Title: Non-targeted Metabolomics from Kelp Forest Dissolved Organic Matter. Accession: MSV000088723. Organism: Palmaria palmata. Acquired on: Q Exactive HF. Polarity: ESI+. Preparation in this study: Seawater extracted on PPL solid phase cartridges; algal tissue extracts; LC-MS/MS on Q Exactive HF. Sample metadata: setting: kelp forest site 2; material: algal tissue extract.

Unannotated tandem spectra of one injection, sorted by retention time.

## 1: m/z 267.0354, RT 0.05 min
  73.0474: 1000
  75.0269: 30
  91.0579: 887
  114.0737: 32
  211.0267: 67
  225.0423: 51
  227.0226: 93
  229.0015: 377
  240.9466: 41
  247.0128: 51
  248.9874: 49
  251.0044: 73
  252.9834: 248
  265.0198: 225
  267.0354: 184

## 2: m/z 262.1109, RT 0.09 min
  73.0474: 439
  91.0577: 434
  114.0737: 38
  176.9381: 37
  221.0835: 104
  239.0949: 1000

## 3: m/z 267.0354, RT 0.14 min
  73.0474: 1000
  91.0578: 877
  114.0737: 38
  211.0266: 67
  225.0425: 67
  227.0224: 101
  229.0015: 353
  240.9467: 45
  247.0127: 51
  248.9892: 36
  250.9699: 33
  251.0050: 83
  252.9833: 281
  265.0196: 190
  267.0353: 205

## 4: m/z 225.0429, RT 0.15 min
  91.0575: 31
  93.0540: 19
  157.9746: 11
  169.0852: 12
  207.0330: 21
  209.0295: 16
  211.0081: 27
  225.0426: 1000

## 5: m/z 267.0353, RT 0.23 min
  73.0474: 1000
  91.0578: 842
  114.0733: 38
  211.0267: 55
  225.0424: 52
  227.0223: 114
  229.0013: 357
  240.9465: 35
  247.0126: 58
  248.9892: 44
  250.9654: 36
  251.0030: 75
  252.9832: 254
  265.0197: 197
  267.0348: 205

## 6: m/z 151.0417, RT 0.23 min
  67.0547: 409
  73.0475: 290
  75.0443: 256
  81.0702: 422
  82.9008: 187
  91.0575: 268
  93.0547: 420
  95.0493: 285
  95.0859: 620
  100.9357: 490
  105.0704: 401
  109.0650: 565
  109.1015: 330
  123.0449: 288
  123.0808: 365
  123.1160: 252
  151.0414: 1000

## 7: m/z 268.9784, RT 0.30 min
  117.1249: 37
  182.9926: 39
  234.0114: 43
  268.9782: 1000

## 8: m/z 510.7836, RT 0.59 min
  122.9248: 1000
  190.9121: 129
  206.8860: 156
  274.8734: 38

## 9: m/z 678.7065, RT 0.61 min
  96.9224: 101
  112.8960: 1000
  114.8936: 75
  170.8544: 273
  217.1299: 209
  277.0897: 82
  293.0638: 662
  303.3405: 41
  446.6566: 32
  659.4293: 31

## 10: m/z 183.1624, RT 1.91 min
  57.0707: 70
  72.9380: 43
  74.0970: 1000
  95.0496: 31
  102.9486: 39
  113.9639: 190
  116.9666: 31
  131.9743: 76
  139.9827: 34
  155.9746: 103
  159.9456: 38
  159.9686: 53
  177.9562: 43

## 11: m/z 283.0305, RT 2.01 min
  59.0806: 76
  89.0602: 424
  266.9996: 136
  268.9784: 1000

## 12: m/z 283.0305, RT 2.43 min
  59.9408: 86
  89.0601: 488
  129.1246: 110
  266.9999: 151
  268.9786: 1000

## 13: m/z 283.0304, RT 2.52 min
  79.0557: 96
  89.0604: 336
  106.1358: 74
  111.8914: 95
  243.0993: 89
  266.9978: 119
  268.9785: 1000

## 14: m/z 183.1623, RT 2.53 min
  57.0706: 109
  60.0257: 36
  72.9375: 82
  74.0970: 1000
  83.0130: 31
  90.9477: 47
  97.9688: 42
  99.0443: 33
  102.9483: 47
  113.9639: 286
  116.9662: 73
  123.0807: 40
  131.9738: 162
  132.9586: 38
  139.9826: 49
  155.9751: 128
  159.9454: 52
  159.9691: 123
  177.9568: 52

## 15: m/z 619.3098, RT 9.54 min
  55.0180: 23
  142.9383: 38
  303.3197: 43
  315.0687: 24
  367.4549: 26
  499.3607: 218
  619.3091: 1000

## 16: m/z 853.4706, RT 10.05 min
  74.0969: 49
  86.0970: 206
  125.0001: 99
  146.9818: 49
  184.0733: 1000
  185.0768: 116
  670.4791: 30
  853.4704: 351

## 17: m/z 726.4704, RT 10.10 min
  66.9936: 43
  86.0967: 160
  108.0572: 40
  124.9999: 64
  146.9807: 49
  157.1735: 41
  184.0734: 1000
  185.0762: 47
  217.1172: 259
  217.1431: 69
  303.3263: 76
  585.4740: 53

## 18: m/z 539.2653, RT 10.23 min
  71.0858: 44
  73.0290: 55
  74.0967: 90
  85.1016: 52
  86.8786: 49
  109.0283: 62
  127.0395: 50
  205.0364: 43
  303.3141: 56
  409.2373: 52
  432.1455: 41
  435.2176: 43
  437.1926: 44
  439.2493: 68
  451.2118: 102
  509.2531: 81
  511.2685: 128
  539.2633: 1000

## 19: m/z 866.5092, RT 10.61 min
  67.9104: 33
  71.0736: 110
  77.8951: 36
  86.0970: 912
  91.0547: 36
  95.0857: 44
  125.0000: 119
  146.9822: 40
  162.9556: 564
  184.0733: 1000
  301.3404: 38
  303.3499: 58
  336.6833: 37
  376.8027: 40
  456.3897: 33
  683.4615: 88
  807.4498: 40
  846.3978: 38

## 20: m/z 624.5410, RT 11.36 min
  57.0706: 134
  74.0970: 1000
  120.0706: 47
  231.2204: 43
  249.0581: 44
  303.3280: 119
  370.9029: 44
  446.3365: 45
  496.4926: 47

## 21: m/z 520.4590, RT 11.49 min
  57.0707: 122
  59.0499: 179
  69.0336: 35
  74.0971: 1000
  81.0766: 43
  208.2066: 65
  303.3423: 118
  337.8918: 39

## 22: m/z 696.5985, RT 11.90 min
  57.0706: 129
  74.0971: 1000
  89.0602: 36
  175.8608: 31
  211.9227: 33
  216.8235: 132
  216.8501: 89
  236.1486: 139
  291.9595: 32
  303.3304: 73
  472.3603: 65
  577.5339: 35

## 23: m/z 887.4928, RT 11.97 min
  74.0972: 42
  84.0936: 31
  182.1469: 33
  198.9648: 48
  224.0603: 31
  270.9847: 189
  288.9961: 68
  289.2874: 40
  329.0265: 281
  329.9807: 33
  349.2110: 78
  549.2485: 48
  583.2521: 686
  608.2647: 42
  609.2703: 99
  610.1844: 37
  631.2509: 258
  652.1837: 36
  710.4149: 33
  861.2562: 36
  887.4892: 1000

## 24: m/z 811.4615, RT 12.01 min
  57.0705: 20
  62.9824: 24
  74.0971: 38
  168.9547: 20
  184.0736: 49
  198.9647: 37
  210.9666: 16
  228.9764: 21
  240.8320: 16
  270.9860: 198
  273.1811: 42
  286.9808: 23
  288.9983: 37
  301.2122: 53
  303.3407: 29
  329.0277: 286
  555.2208: 383
  583.2526: 485
  583.3588: 23
  592.9827: 17
  639.2361: 16
  811.4606: 1000

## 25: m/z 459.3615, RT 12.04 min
  66.9532: 143
  69.0917: 170
  74.0969: 1000
  217.7884: 537
  217.8135: 325
  303.3093: 180
  368.8199: 169
  444.1941: 311

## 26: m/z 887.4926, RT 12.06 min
  162.8708: 28
  182.9690: 35
  198.9644: 66
  270.9859: 245
  288.9977: 44
  301.2114: 58
  303.3287: 79
  329.0278: 349
  349.2128: 81
  470.2017: 27
  475.2176: 33
  477.2267: 30
  531.2379: 43
  533.2549: 86
  549.2531: 42
  583.2513: 743
  591.2615: 87
  593.2741: 90
  608.2565: 41
  609.2717: 81
  631.2523: 382
  887.4919: 1000

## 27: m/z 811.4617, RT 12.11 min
  62.9823: 18
  168.9543: 20
  184.0732: 29
  198.9642: 43
  210.9640: 16
  228.9755: 28
  270.9859: 200
  273.1794: 54
  286.9826: 30
  288.9963: 49
  301.2117: 52
  303.3214: 19
  329.0276: 322
  555.2209: 391
  583.2521: 538
  583.3590: 19
  811.4607: 1000

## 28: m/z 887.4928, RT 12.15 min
  270.9858: 228
  286.9785: 41
  288.9971: 90
  301.2133: 56
  303.3302: 67
  329.0275: 319
  349.2108: 68
  485.2322: 48
  503.2462: 95
  515.2448: 50
  521.2531: 38
  531.2374: 139
  533.2527: 175
  549.2514: 44
  559.2347: 63
  583.2527: 675
  591.2594: 207
  593.2783: 96
  608.2667: 43
  609.2715: 83
  631.2507: 265
  887.4920: 1000

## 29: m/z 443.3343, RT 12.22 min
  171.0137: 55
  185.0293: 101
  269.1302: 45
  303.3257: 53
  443.3354: 1000

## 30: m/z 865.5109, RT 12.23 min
  74.0971: 66
  94.0660: 34
  95.0856: 40
  125.1683: 32
  136.0043: 31
  184.0736: 106
  313.2757: 66
  327.2273: 40
  353.2668: 68
  401.2661: 211
  639.3801: 56
  639.4965: 1000

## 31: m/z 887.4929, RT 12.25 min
  198.9647: 55
  270.9858: 189
  288.9984: 49
  301.2125: 45
  303.3360: 65
  329.0278: 335
  349.2106: 86
  475.2083: 60
  485.2359: 141
  503.2446: 177
  515.2440: 101
  521.2573: 65
  531.2396: 363
  533.2522: 55
  549.2483: 80
  559.2339: 176
  583.2533: 680
  591.2610: 424
  608.2634: 88
  609.2740: 164
  631.2529: 300
  887.4925: 1000

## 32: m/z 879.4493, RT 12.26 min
  74.0970: 36
  184.0735: 78
  270.9865: 147
  288.9952: 31
  301.2104: 33
  329.0285: 202
  555.2217: 256
  583.1555: 33
  583.2526: 460
  811.4609: 1000

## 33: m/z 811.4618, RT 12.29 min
  62.9825: 16
  184.0739: 16
  198.9647: 31
  228.9756: 17
  270.9858: 178
  273.1801: 51
  286.9811: 20
  288.9958: 48
  301.2104: 42
  329.0277: 227
  555.2213: 351
  583.2521: 540
  585.4482: 36
  811.4612: 1000

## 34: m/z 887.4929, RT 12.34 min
  198.9642: 88
  270.9861: 239
  303.3129: 108
  303.3527: 76
  329.0269: 350
  349.2092: 102
  459.2195: 72
  473.2311: 120
  475.2127: 100
  485.2323: 128
  503.2438: 267
  515.2448: 207
  531.2404: 462
  549.2465: 169
  559.2331: 238
  575.2637: 80
  583.2524: 655
  591.2608: 743
  608.2614: 84
  609.2713: 268
  631.2508: 341
  887.4917: 1000

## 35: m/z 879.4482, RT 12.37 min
  74.0967: 47
  91.0546: 33
  119.0857: 30
  184.0734: 88
  270.9869: 179
  273.1797: 44
  301.2108: 40
  303.3162: 66
  329.0285: 189
  530.5612: 32
  532.3165: 31
  555.2200: 322
  583.2513: 445
  719.4742: 32
  811.4601: 1000

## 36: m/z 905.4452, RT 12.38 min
  62.9823: 25
  72.8934: 24
  198.9650: 61
  202.7586: 24
  255.2661: 25
  270.9849: 226
  286.9820: 62
  288.9980: 69
  303.3322: 74
  321.1801: 95
  329.0280: 384
  347.1974: 72
  603.2210: 570
  603.3264: 36
  629.2368: 351
  709.0793: 25
  837.4768: 63
  905.4464: 1000

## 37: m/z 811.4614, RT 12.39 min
  62.9823: 27
  168.9544: 26
  184.0732: 23
  198.9650: 59
  228.9749: 26
  270.9857: 221
  273.1800: 62
  286.9813: 27
  288.9963: 54
  301.2110: 50
  303.3384: 19
  329.0277: 311
  555.2209: 396
  583.2524: 603
  583.3599: 21
  585.4500: 96
  811.4612: 1000

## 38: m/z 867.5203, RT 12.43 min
  74.0972: 120
  180.1237: 55
  196.8432: 63
  497.3059: 194
  543.2905: 310
  639.4958: 102
  641.5045: 92
  799.5312: 1000

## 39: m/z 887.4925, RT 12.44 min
  270.9856: 214
  303.3312: 96
  329.0266: 364
  349.2114: 87
  459.2197: 97
  473.2342: 143
  487.2522: 64
  503.2438: 103
  515.2424: 120
  531.2402: 155
  533.2516: 72
  549.2520: 66
  559.2323: 76
  575.2656: 118
  583.2518: 725
  591.2577: 297
  593.2686: 71
  609.2665: 126
  631.2332: 217
  631.3364: 115
  659.3564: 76
  887.4868: 1000

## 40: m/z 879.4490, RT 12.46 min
  184.0733: 59
  198.9657: 31
  270.9857: 129
  273.1802: 40
  288.9960: 31
  301.2110: 35
  329.0283: 181
  555.2217: 301
  583.2524: 393
  811.4620: 1000

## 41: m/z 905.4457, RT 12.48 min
  67.0230: 29
  74.0972: 29
  198.9645: 72
  223.8186: 35
  228.9755: 30
  238.9588: 29
  270.9857: 238
  286.9807: 69
  288.9980: 78
  312.0116: 25
  321.1829: 33
  329.0278: 412
  347.1950: 86
  539.2415: 59
  552.6569: 28
  583.2500: 33
  603.2213: 657
  621.1997: 26
  629.2377: 376
  649.3120: 26
  837.4722: 92
  905.4434: 1000

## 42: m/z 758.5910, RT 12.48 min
  60.0813: 43
  86.0970: 171
  113.0599: 49
  124.9997: 67
  184.0735: 1000
  389.2647: 30
  671.5218: 534
  684.5571: 142
  758.5900: 67

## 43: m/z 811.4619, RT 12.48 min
  184.0737: 24
  198.9648: 38
  228.9756: 21
  270.9860: 183
  273.1797: 61
  286.9819: 23
  288.9965: 47
  301.2122: 54
  325.2372: 17
  329.0276: 292
  555.2214: 391
  583.2523: 540
  585.4491: 108
  811.4616: 1000

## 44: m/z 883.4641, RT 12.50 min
  64.9160: 45
  183.1396: 49
  303.3227: 133
  355.2241: 53
  373.2336: 82
  399.2508: 161
  650.3652: 53
  657.4488: 1000
  697.0950: 50

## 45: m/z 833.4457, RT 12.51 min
  60.0815: 54
  86.0970: 212
  87.1005: 76
  125.0003: 97
  168.9522: 39
  184.0733: 915
  185.0767: 270
  186.0782: 205
  187.0813: 35
  198.9635: 48
  270.9850: 219
  273.1805: 54
  303.3192: 108
  323.1968: 38
  325.2368: 32
  329.0283: 302
  329.0693: 47
  555.2219: 416
  605.2349: 457
  662.8983: 34
  833.4398: 1000

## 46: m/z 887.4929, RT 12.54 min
  270.9862: 187
  288.9976: 62
  301.2112: 51
  303.3087: 49
  329.0267: 323
  349.2125: 77
  459.2169: 117
  473.2329: 242
  487.2449: 91
  515.2449: 149
  533.2504: 91
  547.2684: 69
  549.2460: 109
  575.2655: 201
  583.2521: 520
  591.2588: 90
  593.2683: 93
  608.2596: 70
  631.2390: 191
  631.3483: 61
  659.3570: 53
  887.4832: 1000

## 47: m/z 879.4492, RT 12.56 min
  184.0726: 36
  198.9658: 38
  270.9851: 144
  273.1796: 49
  301.2104: 33
  329.0274: 161
  555.2208: 259
  583.2527: 454
  811.4613: 1000

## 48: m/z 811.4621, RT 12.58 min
  62.9823: 21
  184.0738: 20
  198.9650: 42
  228.9762: 19
  270.9859: 199
  273.1799: 70
  286.9812: 22
  288.9967: 49
  301.2115: 53
  329.0274: 280
  555.2212: 363
  583.2520: 567
  585.4483: 107
  811.4610: 1000

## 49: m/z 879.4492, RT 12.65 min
  184.0728: 32
  270.9856: 143
  288.9958: 34
  329.0276: 168
  555.2215: 244
  583.2518: 407
  811.4614: 1000

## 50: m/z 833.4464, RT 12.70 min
  60.0815: 68
  86.0968: 229
  87.1001: 58
  125.0001: 95
  184.0735: 1000
  185.0767: 293
  186.0775: 178
  200.1997: 32
  270.9855: 207
  273.1810: 45
  288.9958: 56
  303.3251: 66
  323.1956: 73
  329.0279: 227
  555.1334: 42
  555.2217: 361
  605.2376: 450
  833.4458: 857

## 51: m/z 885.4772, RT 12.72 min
  175.2030: 49
  270.9858: 155
  303.3199: 157
  329.0279: 340
  347.1958: 109
  460.2288: 62
  461.2333: 65
  583.2520: 599
  607.2486: 49
  629.2395: 328
  659.7955: 57
  825.5256: 101
  865.6917: 56
  885.4692: 1000

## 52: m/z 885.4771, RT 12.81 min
  86.0971: 34
  137.1760: 34
  198.9647: 46
  270.9848: 192
  288.9967: 64
  301.2120: 41
  303.3250: 64
  329.0255: 240
  347.1960: 108
  376.0005: 36
  583.2527: 650
  607.2498: 51
  629.2393: 329
  764.3145: 38
  825.5253: 56
  885.4717: 1000

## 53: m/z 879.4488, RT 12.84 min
  184.0733: 43
  270.9858: 147
  273.1796: 36
  288.9955: 34
  301.2097: 30
  329.0270: 181
  555.2208: 287
  583.2518: 428
  811.4609: 1000

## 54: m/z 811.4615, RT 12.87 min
  184.0737: 18
  198.9642: 40
  228.9757: 18
  270.9857: 189
  273.1804: 53
  286.9817: 32
  288.9968: 48
  301.2117: 44
  303.3320: 18
  329.0278: 257
  555.2210: 346
  583.2520: 509
  585.4470: 54
  811.4611: 1000

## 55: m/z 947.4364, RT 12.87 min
  148.9261: 86
  270.9867: 101
  288.9952: 31
  329.0276: 161
  345.0229: 60
  555.2206: 264
  583.2531: 403
  811.4607: 1000

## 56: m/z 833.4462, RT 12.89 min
  60.0815: 65
  77.8877: 33
  86.0970: 300
  87.1004: 56
  124.9999: 139
  184.0735: 1000
  185.0766: 324
  186.0778: 177
  191.9983: 33
  240.9131: 33
  270.9863: 114
  289.3395: 32
  303.3293: 48
  312.0229: 31
  317.9028: 33
  323.9234: 38
  329.0281: 217
  555.2218: 266
  570.2180: 32
  605.2387: 258
  706.5935: 34
  833.4453: 510

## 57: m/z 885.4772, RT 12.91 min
  125.9363: 37
  140.8551: 32
  170.8062: 32
  177.9018: 27
  179.8982: 27
  198.9650: 44
  270.9856: 201
  286.9797: 48
  288.9972: 50
  301.2105: 33
  325.2108: 38
  329.0270: 304
  347.1962: 67
  410.6536: 30
  583.2517: 605
  605.2369: 99
  607.2547: 154
  629.2359: 285
  741.8126: 32
  885.4749: 1000

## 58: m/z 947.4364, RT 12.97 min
  148.9256: 31
  270.9867: 124
  273.1790: 36
  299.0963: 31
  301.2103: 40
  303.3188: 75
  329.0272: 132
  345.0232: 58
  555.2192: 257
  583.2513: 341
  811.4610: 1000

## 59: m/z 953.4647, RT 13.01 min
  105.9800: 42
  130.0132: 45
  146.9828: 46
  252.8922: 43
  270.9866: 152
  303.3181: 121
  323.2772: 43
  329.0255: 244
  347.1971: 73
  386.0360: 50
  583.2562: 220
  605.2352: 81
  607.2509: 178
  629.2340: 137
  635.4686: 48
  810.2928: 50
  885.4786: 1000

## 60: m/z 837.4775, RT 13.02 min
  76.0654: 54
  93.0506: 62
  270.9854: 130
  288.9953: 58
  299.1963: 95
  303.3354: 115
  329.0291: 270
  524.6583: 49
  581.2341: 285
  583.2526: 563
  772.9241: 56
  783.6167: 59
  837.4771: 1000
